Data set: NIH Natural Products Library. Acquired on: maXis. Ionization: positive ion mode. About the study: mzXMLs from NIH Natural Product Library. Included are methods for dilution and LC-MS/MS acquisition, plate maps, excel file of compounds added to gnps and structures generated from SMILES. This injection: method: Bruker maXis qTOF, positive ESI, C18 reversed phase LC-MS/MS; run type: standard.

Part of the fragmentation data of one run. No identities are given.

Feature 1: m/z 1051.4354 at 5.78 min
>50%: [537.3913 / 538.4022]
10-50%: [539.3928]
<10%: [218.9350 / 290.7681 / 383.1723 / 393.4081 / 491.8177 / 537.0383 / 540.4077 / 600.2988 / 671.9164 / 710.1582 / 943.9620]

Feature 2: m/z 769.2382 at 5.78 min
>50%: [537.3840 / 538.3959]
10-50%: [113.1308 / 136.0760 / 140.0256 / 158.9630 / 313.1862 / 402.8435 / 416.8242 / 461.1198 / 528.6676 / 536.8584 / 538.3855 / 731.3651]

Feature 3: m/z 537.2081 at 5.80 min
>50%: [262.7589 / 291.9911 / 341.8466 / 371.2096 / 375.2310 / 401.2192 / 406.2981 / 412.4512 / 433.2195 / 447.2502 / 459.1132 / 506.2939 / 510.2964 / 535.3560]

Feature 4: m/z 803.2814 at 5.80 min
>50%: [537.3912]
10-50%: [538.3965 / 539.3956]
<10%: [140.9574 / 177.0215 / 211.0039 / 233.0980 / 266.2223 / 289.1142 / 289.1555 / 323.1259 / 481.1111 / 509.1416 / 536.9182]

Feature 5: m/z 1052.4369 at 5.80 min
>50%: [537.3912]
10-50%: [538.3951 / 539.4046 / 540.3995]
<10%: [189.1301 / 212.0344 / 302.1861 / 362.8589 / 499.7856 / 528.8093 / 541.4148 / 552.7922 / 739.0117 / 816.5403]

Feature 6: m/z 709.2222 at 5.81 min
>50%: [126.9500 / 139.0781 / 265.2133 / 272.9473 / 282.9478 / 325.1182 / 326.2675 / 390.9170 / 395.1349 / 493.2619 / 528.7361 / 537.3929 / 659.7808 / 707.4866]

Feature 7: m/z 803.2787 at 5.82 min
>50%: [537.3875 / 538.3879]
10-50%: [175.0356 / 233.0886 / 236.1524 / 289.1487 / 325.1465 / 345.1364 / 391.1920 / 483.8472 / 507.8304 / 531.1270 / 539.3817 / 627.7614]

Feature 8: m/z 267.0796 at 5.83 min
>50%: [98.9836]
10-50%: [156.9716 / 250.1004]

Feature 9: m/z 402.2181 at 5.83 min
>50%: [283.2602]
10-50%: [122.1061 / 182.9030 / 221.9843 / 284.2646 / 285.2717 / 298.1066 / 302.3656 / 359.2544]
<10%: [168.0370 / 259.8662 / 272.2405 / 281.8704 / 285.1209]

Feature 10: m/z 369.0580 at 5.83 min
>50%: [217.0852 / 273.1482]
10-50%: [105.0702 / 108.0905 / 161.0204 / 179.1354 / 189.0997 / 194.8186 / 218.0859 / 227.1050 / 263.9730 / 273.2430 / 274.1553 / 282.2682]

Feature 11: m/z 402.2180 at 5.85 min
>50%: [283.2610]
10-50%: [101.1036 / 101.9499 / 122.0555 / 228.0057 / 246.9503 / 270.9711 / 283.9426 / 284.2626 / 285.2789 / 309.8767 / 361.1431 / 381.7588 / 400.2346]

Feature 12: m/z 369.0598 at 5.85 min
>50%: [217.0824 / 273.1494]
10-50%: [104.0567 / 111.9988 / 133.0286 / 147.1437 / 161.0262 / 162.0186 / 189.0860 / 203.1083 / 219.0908 / 298.2201 / 302.8954 / 349.1711]

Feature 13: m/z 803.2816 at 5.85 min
>50%: [537.3907]
10-50%: [108.9323 / 244.1310 / 350.2206 / 396.1915 / 449.8462 / 529.2115 / 536.1062 / 538.3909 / 538.4288 / 541.3864 / 643.1588 / 702.0023 / 801.4814]

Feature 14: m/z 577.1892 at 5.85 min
>50%: [143.0062 / 192.9065 / 240.9661 / 310.8690 / 323.2257 / 441.1464 / 441.3805 / 484.7714 / 556.3536 / 574.2932 / 575.3203]
10-50%: [394.9367 / 435.2097 / 435.8701]

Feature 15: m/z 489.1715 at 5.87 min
>50%: [110.0945 / 122.0996 / 155.1096 / 269.0156 / 277.0099 / 285.0102 / 305.2103 / 347.8893 / 365.1359 / 369.1374 / 392.0746 / 406.8396 / 413.1222 / 438.1939]

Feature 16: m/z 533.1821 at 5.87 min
>50%: [143.0206 / 199.0922 / 282.2751 / 285.1887 / 316.8172 / 326.8500 / 369.2081 / 385.1599 / 406.7312 / 406.8075 / 417.2749 / 471.0923 / 488.8248 / 531.3384]

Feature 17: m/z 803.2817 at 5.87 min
>50%: [537.3868 / 801.4881]
10-50%: [153.0394 / 226.9522 / 234.1565 / 289.1107 / 301.1592 / 334.9232 / 428.2212 / 476.7857 / 518.8968 / 537.6514 / 538.3929 / 539.4179]

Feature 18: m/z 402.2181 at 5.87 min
>50%: [283.2623]
10-50%: [111.1285 / 176.1460 / 177.0956 / 201.0346 / 266.8817 / 283.2054 / 285.2589 / 290.0861 / 292.8894 / 297.2998 / 341.1770 / 341.2101 / 355.2108]

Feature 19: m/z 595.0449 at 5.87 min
>50%: [235.0955 / 242.9478 / 249.8614 / 269.1919 / 280.9624 / 281.9073 / 285.9249 / 286.9084 / 303.9876 / 327.1595 / 336.9076 / 369.1374 / 387.1482 / 434.9193]

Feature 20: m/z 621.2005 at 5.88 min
>50%: [154.9708 / 194.9521 / 301.2110 / 321.1682 / 371.2320 / 407.1769 / 410.1542 / 535.4062 / 537.1161 / 538.4084 / 577.3543 / 595.8884 / 597.0939 / 619.3577]

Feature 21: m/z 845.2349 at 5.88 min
>50%: [208.8842 / 216.9193 / 259.9594 / 294.9333 / 337.8105 / 349.0746 / 371.1668 / 404.9390 / 440.1398 / 441.9915 / 507.2792 / 597.8480 / 709.9825 / 711.3248]

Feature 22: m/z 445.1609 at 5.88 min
>50%: [159.0833 / 171.0952 / 195.0327 / 207.0559 / 258.1400 / 319.2663 / 355.2708 / 357.1490 / 365.1142]
10-50%: [221.9459 / 285.2673 / 374.2984 / 417.3847]

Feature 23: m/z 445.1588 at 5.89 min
>50%: [121.0638 / 133.9783 / 135.0124 / 157.0990 / 191.0453 / 216.1754 / 258.9593 / 268.0699 / 283.2758 / 309.0332 / 383.1604 / 384.1584 / 420.1748 / 421.3587]

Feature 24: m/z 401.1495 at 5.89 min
>50%: [111.1118 / 159.0307 / 213.0992 / 247.0193 / 263.0041 / 283.2571 / 284.2581 / 296.3021 / 399.3077]
10-50%: [132.1143 / 302.0891 / 317.1752 / 394.9687]

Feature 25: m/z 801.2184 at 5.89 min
>50%: [537.3950 / 538.4117]
10-50%: [160.9893 / 252.1760 / 258.8408 / 284.0334 / 456.8258 / 497.1281 / 505.0808 / 538.3749 / 539.7672 / 622.3482 / 743.0694 / 799.3671]

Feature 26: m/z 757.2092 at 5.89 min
>50%: [171.0276 / 200.0932 / 266.1702 / 291.1176 / 338.9602 / 346.7618 / 421.3179 / 448.1428 / 460.8589 / 507.2704 / 537.4301 / 601.2936 / 623.0634 / 685.3808]

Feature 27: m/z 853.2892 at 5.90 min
>50%: [192.9482 / 195.0133 / 242.9137 / 288.9855 / 294.2774 / 337.0913 / 346.2432 / 439.1467 / 487.2684 / 537.3918 / 538.3916 / 539.3965 / 550.1839 / 554.3935]

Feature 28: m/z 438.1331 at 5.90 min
>50%: [128.9513 / 216.0672 / 282.9309 / 341.2579 / 349.1899 / 369.1681 / 370.1476 / 371.1401 / 373.1066 / 373.2442 / 395.1388 / 399.0413]
10-50%: [373.1349 / 373.9212]

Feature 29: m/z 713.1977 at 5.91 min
>50%: [170.0894 / 174.9937 / 218.0907 / 243.9510 / 246.1381 / 269.2150 / 288.1641 / 328.9659 / 343.1174 / 391.1926 / 465.1546 / 529.1116 / 641.3741 / 666.3716]

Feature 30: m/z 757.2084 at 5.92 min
>50%: [154.0926 / 202.9980 / 232.0175 / 316.9380 / 327.9234 / 337.1747 / 369.1415 / 371.1559 / 383.1645 / 486.2720 / 493.2267 / 507.2887 / 537.4143 / 545.1121]

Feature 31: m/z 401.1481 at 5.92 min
>50%: [105.0724 / 127.0846 / 134.0660 / 155.1023 / 174.0393 / 283.2648]
10-50%: [133.0585 / 160.9339 / 244.0163 / 249.7484 / 285.2625 / 296.2715 / 357.1418 / 399.2563]

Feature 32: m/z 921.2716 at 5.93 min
>50%: [407.1834]
10-50%: [360.2553 / 408.1816 / 433.9384 / 438.4674 / 537.3922 / 538.3902 / 539.3774 / 565.9600 / 677.9888 / 789.9871]
<10%: [193.0395 / 321.2505 / 828.3898]

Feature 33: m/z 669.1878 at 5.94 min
>50%: [170.0921 / 199.0937 / 203.1598 / 260.8944 / 287.1516 / 292.9205 / 297.9630 / 454.8547 / 472.8139 / 482.0549 / 492.8822 / 580.0555 / 624.8539 / 655.8252]

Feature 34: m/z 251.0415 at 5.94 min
>50%: [98.9798 / 105.0643 / 133.0655 / 204.0060]
10-50%: [188.9797 / 205.0820 / 249.1355]
<10%: [202.1200]

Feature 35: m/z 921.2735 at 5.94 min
>50%: [407.1823 / 537.3878 / 538.3951 / 789.9969]
10-50%: [186.0390 / 250.9250 / 357.1533 / 407.2438 / 407.2739 / 408.1827 / 545.9631 / 677.9735 / 678.9730 / 790.9849]

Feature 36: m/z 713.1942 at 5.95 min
>50%: [128.9515 / 226.9435 / 242.9078 / 250.1796 / 360.2102 / 366.8128 / 367.2513 / 388.1284 / 413.1754 / 439.1430 / 439.9483 / 531.3759 / 601.0748 / 642.0450]

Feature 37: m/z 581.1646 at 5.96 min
>50%: [142.0641 / 155.0675 / 171.0610 / 217.0747]
10-50%: [111.0363 / 114.9970 / 127.0397 / 234.0957 / 243.1222 / 303.1346 / 356.2357 / 375.1885 / 425.0477 / 543.1666]

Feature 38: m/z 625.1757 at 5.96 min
>50%: [199.9919 / 371.1552 / 375.1925 / 457.2343]
10-50%: [183.0055 / 199.0972 / 227.1292 / 243.1219 / 246.1099 / 303.1309 / 346.1950 / 539.4344 / 544.3547 / 622.4178]

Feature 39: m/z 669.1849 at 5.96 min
>50%: [128.9581 / 176.0272 / 186.0931 / 199.0951 / 259.9435 / 298.9081 / 347.1734 / 359.2019 / 372.8905 / 375.1693 / 565.0727 / 621.1771 / 654.7092 / 660.0566]

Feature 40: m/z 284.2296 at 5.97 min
>50%: [170.0607 / 240.9912]
10-50%: [199.8822 / 268.8623]

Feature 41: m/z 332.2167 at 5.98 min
>50%: [240.2686]
10-50%: [107.0563 / 123.0914 / 132.0500 / 138.0096 / 156.0379 / 175.1145 / 178.9277 / 184.0352 / 214.0909 / 225.9636 / 241.2738 / 272.1484 / 304.1782]

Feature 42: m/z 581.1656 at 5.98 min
>50%: [107.9684 / 142.0581 / 195.0770 / 200.8426 / 222.9553 / 252.1377 / 259.1095 / 331.1728 / 347.8370 / 356.1563 / 357.1532 / 375.1996 / 387.1479 / 522.9709]

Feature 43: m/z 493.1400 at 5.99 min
>50%: [122.0401 / 126.0678 / 155.0724 / 208.0047 / 208.0449 / 217.0686 / 236.0942 / 288.1501 / 327.2024 / 383.1525 / 420.2110 / 423.1773 / 428.1755 / 467.7586]

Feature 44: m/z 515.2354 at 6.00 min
>50%: [143.0166 / 371.1580]
10-50%: [115.0182 / 134.9984 / 144.8711 / 145.0155 / 164.9196 / 233.2102 / 254.9616 / 350.2654 / 357.1489 / 369.1334 / 372.1643 / 513.2900]

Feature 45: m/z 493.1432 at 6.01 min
>50%: [111.9883 / 171.0614 / 201.0317 / 204.0142 / 209.0769 / 232.0840 / 249.0126 / 257.0602 / 284.2647 / 367.1553 / 419.2041 / 439.2048 / 461.2688]
10-50%: [105.0355]

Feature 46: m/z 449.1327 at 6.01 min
>50%: [97.9960 / 186.1908 / 208.9848 / 215.0917 / 246.0878 / 264.1412 / 284.1237 / 330.0240 / 351.1338 / 371.1683 / 381.2302 / 383.1462 / 403.1985 / 419.1805]

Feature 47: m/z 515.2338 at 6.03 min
>50%: [143.0172]
10-50%: [104.9998 / 115.0226 / 144.0220 / 145.0126 / 161.0222 / 163.0210 / 267.1419 / 365.1218 / 371.1668 / 372.1453 / 375.1730 / 433.1364 / 476.2036]

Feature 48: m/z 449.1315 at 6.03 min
>50%: [139.0522 / 186.0578 / 233.0675 / 269.9828 / 291.0191 / 339.0262 / 365.1294 / 365.1637 / 369.1474 / 377.1919 / 401.1507 / 401.2549 / 405.1572 / 420.1882]

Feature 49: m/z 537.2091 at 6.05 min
>50%: [107.0646 / 139.1062 / 164.0900 / 196.9832 / 198.1329 / 227.9518 / 261.0420 / 322.0533 / 336.0643 / 343.8511 / 425.2077 / 461.8762 / 466.2537 / 517.1845]

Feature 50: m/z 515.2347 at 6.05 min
>50%: [143.0152]
10-50%: [95.0843 / 103.0582 / 105.0026 / 115.0211 / 133.0332 / 147.0835 / 161.0222 / 190.0206 / 277.2120 / 292.0351 / 349.1898 / 372.1683 / 435.6834]

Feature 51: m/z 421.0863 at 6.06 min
>50%: [321.1402]
10-50%: [123.0647 / 137.9420 / 146.9797 / 149.0135 / 178.9278 / 191.1416 / 221.0558 / 255.3146 / 272.9998 / 401.1791 / 415.1757]
<10%: [131.1438 / 221.1905]

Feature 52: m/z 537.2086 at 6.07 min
>50%: [137.0621 / 208.9159 / 235.9477 / 284.3320 / 335.1091 / 336.1336 / 343.2904 / 369.1974 / 371.1530 / 401.2230 / 406.1575 / 408.7448 / 419.1921 / 421.2116]

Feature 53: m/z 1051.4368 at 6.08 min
>50%: [537.3907]
10-50%: [538.3997 / 539.3932]
<10%: [107.9603 / 211.9068 / 226.8083 / 299.1146 / 397.1114 / 522.8304 / 536.5076 / 536.9180 / 537.2270 / 618.1152 / 655.1976]

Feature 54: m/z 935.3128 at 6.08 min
>50%: [421.2301]
10-50%: [137.1111 / 221.0571 / 319.0530 / 321.1486 / 419.1797 / 422.2368 / 537.3824 / 625.7340]
<10%: [312.1373 / 347.2512 / 357.1190 / 372.1453 / 422.1598]

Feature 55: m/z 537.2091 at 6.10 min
>50%: [144.9670 / 298.1652 / 300.8346 / 369.2048 / 371.1655 / 468.9694 / 535.3096]
10-50%: [188.1895 / 217.0018 / 366.1455 / 395.1109 / 449.3906 / 466.2794 / 515.4207]

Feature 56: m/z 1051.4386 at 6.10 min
>50%: [537.3948]
10-50%: [538.3932 / 539.4022]
<10%: [107.9747 / 127.0778 / 299.1653 / 371.1724 / 454.1115 / 500.1457 / 527.7568 / 536.7841 / 552.4034 / 865.9245 / 869.8705]

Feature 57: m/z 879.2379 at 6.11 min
>50%: [365.1347 / 537.3928]
10-50%: [175.9532 / 243.1153 / 265.2228 / 357.1492 / 365.3195 / 366.1401 / 368.1514 / 371.1690 / 403.1707 / 538.3946 / 539.3919 / 550.8936]

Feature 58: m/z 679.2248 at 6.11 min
>50%: [120.9718 / 128.9581 / 158.9629 / 249.1540 / 297.0631 / 330.1868 / 336.8492 / 357.1431 / 369.1871 / 407.1367 / 431.8201 / 488.7984 / 562.6806 / 652.3680]

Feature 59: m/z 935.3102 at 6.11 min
>50%: [419.1812]
10-50%: [285.1010 / 321.1405 / 358.1351 / 371.1671 / 419.1146 / 420.1849 / 421.2286 / 422.2292 / 482.7493 / 537.3935 / 559.8332 / 627.0489 / 719.3414]

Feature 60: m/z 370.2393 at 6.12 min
>50%: [100.1104 / 142.1590]
10-50%: [101.1258 / 105.0703 / 107.0503 / 110.9588 / 128.0580 / 186.0308 / 206.9615 / 243.1962 / 283.2458 / 317.2817 / 324.3330 / 325.3192]

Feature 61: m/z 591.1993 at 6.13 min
>50%: [128.9559 / 365.1411 / 371.1556 / 383.1060]
10-50%: [223.0981 / 245.0620 / 319.1848 / 402.1773 / 433.8411 / 479.4189 / 556.3121 / 563.3522 / 588.3918 / 589.4061]

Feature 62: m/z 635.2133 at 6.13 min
>50%: [158.9605 / 169.0708 / 188.0723 / 225.1629 / 241.0686 / 260.1618 / 283.1018 / 310.3047 / 357.1410 / 389.1365 / 423.1917 / 505.1258 / 608.8333 / 633.3698]

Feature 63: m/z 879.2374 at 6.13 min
>50%: [365.1353]
10-50%: [217.0455 / 251.9265 / 254.8888 / 286.1069 / 357.1380 / 364.1302 / 366.1376 / 367.1448 / 371.1681 / 405.8365 / 537.3920 / 538.3894 / 719.3206]

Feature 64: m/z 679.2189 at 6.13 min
>50%: [227.1173 / 310.1925 / 371.1648 / 372.4028 / 376.8791 / 419.1801 / 448.2020 / 573.3780 / 644.3918]
10-50%: [129.9795 / 295.0941 / 313.1581 / 358.1467 / 537.3804]

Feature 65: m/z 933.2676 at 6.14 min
>50%: [419.1767 / 421.2248]
10-50%: [129.0418 / 132.9919 / 214.9337 / 243.9510 / 371.1604 / 419.0294 / 420.1830 / 420.2147 / 529.1664 / 537.3871 / 606.8459 / 776.2943]

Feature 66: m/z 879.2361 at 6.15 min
>50%: [365.1331]
10-50%: [107.9676 / 210.0449 / 241.1548 / 317.2104 / 365.0569 / 366.1338 / 367.1415 / 371.1596 / 403.2025 / 417.0959 / 456.1451 / 537.3981 / 538.3297]

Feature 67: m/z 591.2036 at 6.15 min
>50%: [112.9571 / 128.9942 / 139.0779 / 156.9492 / 200.0565 / 295.2240 / 327.8329 / 353.2029 / 357.1413 / 371.1551 / 389.1753 / 437.2673 / 506.3963 / 548.3084]

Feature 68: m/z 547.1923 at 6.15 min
>50%: [213.8435 / 317.2033 / 332.1497 / 338.2165 / 371.1646 / 411.1583 / 423.1415 / 542.0256]
10-50%: [190.9076 / 373.1516 / 424.1451 / 448.1513 / 480.7745 / 545.3159]

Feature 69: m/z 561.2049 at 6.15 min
>50%: [270.9908 / 371.1552 / 372.1911 / 495.7309 / 559.3768]
10-50%: [226.9161 / 240.9230 / 292.8791 / 322.1425 / 365.1330 / 372.0874 / 441.4934 / 501.1474 / 508.8446]

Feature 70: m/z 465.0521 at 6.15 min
>50%: [156.0901 / 170.0609 / 172.9171 / 182.9865 / 208.0995 / 236.9973 / 272.0993 / 278.0243 / 303.1622 / 325.1321 / 395.3402 / 397.1151 / 419.1811 / 438.1834]

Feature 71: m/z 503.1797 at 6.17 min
>50%: [119.0485 / 158.9876 / 166.8906 / 176.9839 / 185.1544 / 188.9954 / 236.0266 / 292.9568 / 302.1506 / 341.0585 / 355.0749 / 371.1574 / 377.8406 / 461.1995]

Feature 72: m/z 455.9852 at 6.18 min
>50%: [368.1429 / 371.1595 / 373.1702 / 447.3035]
10-50%: [372.1707 / 390.0663 / 402.3110]
<10%: [301.0186]

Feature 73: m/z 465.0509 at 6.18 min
>50%: [283.9890 / 365.1270 / 419.1782 / 438.1855]
10-50%: [107.0500 / 150.9778 / 167.1066 / 180.9859 / 203.0313 / 218.7459 / 311.0053 / 330.9857 / 383.1476 / 462.3329]

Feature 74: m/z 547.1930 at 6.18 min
>50%: [117.9522 / 229.1427 / 242.0731 / 247.1313 / 271.1476 / 294.8403 / 312.2947 / 372.1558 / 389.1667 / 395.2603 / 445.3273 / 505.3076 / 509.8049 / 545.3939]

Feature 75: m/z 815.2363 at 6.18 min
>50%: [158.9625 / 165.0624 / 175.9502 / 371.1537 / 376.8972 / 389.1196 / 537.3898]
10-50%: [162.0488 / 257.9667 / 299.1448 / 301.1309 / 306.0656 / 313.1711 / 438.9662]

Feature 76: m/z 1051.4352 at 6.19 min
>50%: [537.3929]
10-50%: [538.3969 / 539.3936]
<10%: [258.2742 / 283.2455 / 371.1565 / 372.1714 / 531.5769 / 536.4474 / 538.2930 / 539.4471 / 540.3938 / 541.4026 / 849.2900]

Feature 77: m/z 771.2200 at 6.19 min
>50%: [199.0950 / 258.2710 / 282.9107 / 309.1730 / 332.9483 / 369.2214 / 371.1706 / 372.1643 / 377.1686 / 407.0684 / 473.1854 / 685.3649 / 686.3494 / 767.7552]

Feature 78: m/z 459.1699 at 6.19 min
>50%: [160.9337 / 200.7609 / 207.0530 / 254.9934 / 286.0426 / 290.2149 / 317.2318 / 373.1523 / 397.1073 / 397.9605 / 411.0253 / 417.2383 / 441.3180 / 452.2345]

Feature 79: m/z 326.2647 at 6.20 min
>50%: [107.0934 / 117.0722 / 134.8528 / 150.0527 / 152.0610 / 164.9503 / 184.2001 / 186.2217 / 187.2160 / 188.1103 / 218.9937 / 232.0203 / 247.0755 / 247.1255]

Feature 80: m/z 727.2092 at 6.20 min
>50%: [371.1586 / 391.1844 / 407.8880 / 641.1617 / 641.3412]
10-50%: [153.0541 / 244.1435 / 255.9637 / 329.7312 / 399.1794 / 439.1507 / 537.4390 / 538.4130 / 638.2874]

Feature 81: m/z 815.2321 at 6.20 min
>50%: [151.0686 / 305.1720 / 311.9473 / 329.2688 / 330.2012 / 371.1591 / 408.1694 / 495.9615 / 534.3659 / 537.3911 / 538.3961 / 553.3019 / 698.0531 / 751.4912]

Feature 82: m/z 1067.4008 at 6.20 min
>50%: [371.1648 / 553.3677]
10-50%: [226.9492 / 236.9882 / 319.1240 / 406.7552 / 505.0850 / 510.9436 / 537.4067 / 539.3879 / 554.3842 / 707.1533 / 737.6752 / 743.0148]

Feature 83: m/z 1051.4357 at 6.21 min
>50%: [537.3923]
10-50%: [538.3965 / 539.3956]
<10%: [540.4019]

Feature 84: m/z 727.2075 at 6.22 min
>50%: [156.0697 / 186.0887 / 193.1252 / 287.1453 / 327.2425 / 377.2153 / 379.1505 / 399.1768 / 403.1790 / 413.1669 / 458.8147 / 642.3547 / 662.0883 / 669.3752]

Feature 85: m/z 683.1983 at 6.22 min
>50%: [155.0652]
10-50%: [171.0589 / 199.0895 / 200.1046 / 309.1242 / 361.1662 / 372.1685 / 465.2532 / 470.1600 / 515.1957 / 537.3708 / 537.4071 / 611.3649 / 612.3396]

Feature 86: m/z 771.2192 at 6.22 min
>50%: [156.9543 / 226.9553 / 301.1386 / 331.1714 / 357.1943 / 361.2267 / 371.1687 / 385.1734 / 411.2435 / 483.1738 / 538.3857 / 561.0444 / 705.2974]
10-50%: [257.0444]

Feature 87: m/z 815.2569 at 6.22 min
>50%: [537.3924]
10-50%: [538.3949 / 539.3937]
<10%: [257.1370 / 262.1269 / 301.1433 / 302.1447 / 363.8297 / 392.1812 / 449.8424 / 502.0038 / 537.0750 / 539.4986 / 590.6581]

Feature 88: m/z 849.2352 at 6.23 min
>50%: [537.3962]
10-50%: [322.8684 / 328.9441 / 336.1192 / 337.1197 / 352.8966 / 368.1593 / 371.1613 / 372.1516 / 399.2084 / 500.0347 / 520.0720 / 538.3937 / 539.3837]

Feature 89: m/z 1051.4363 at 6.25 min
>50%: [537.3915]
10-50%: [538.3948 / 539.3911]
<10%: [215.9793 / 328.6876 / 358.3988 / 370.2141 / 524.6249 / 537.6698 / 538.1406 / 540.3998 / 541.1847 / 575.1231 / 720.7833]

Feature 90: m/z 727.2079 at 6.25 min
>50%: [220.0199 / 371.1744 / 641.3483 / 715.3860]
10-50%: [156.0803 / 175.1121 / 301.1419 / 341.7139 / 385.1770 / 407.7795 / 412.0428 / 479.2572 / 549.1805 / 600.2836]

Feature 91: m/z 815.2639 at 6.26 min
>50%: [537.3931]
10-50%: [538.3945 / 539.3907]
<10%: [301.1364 / 369.2057 / 396.2195 / 514.5491 / 533.3222 / 535.3926 / 540.3926]
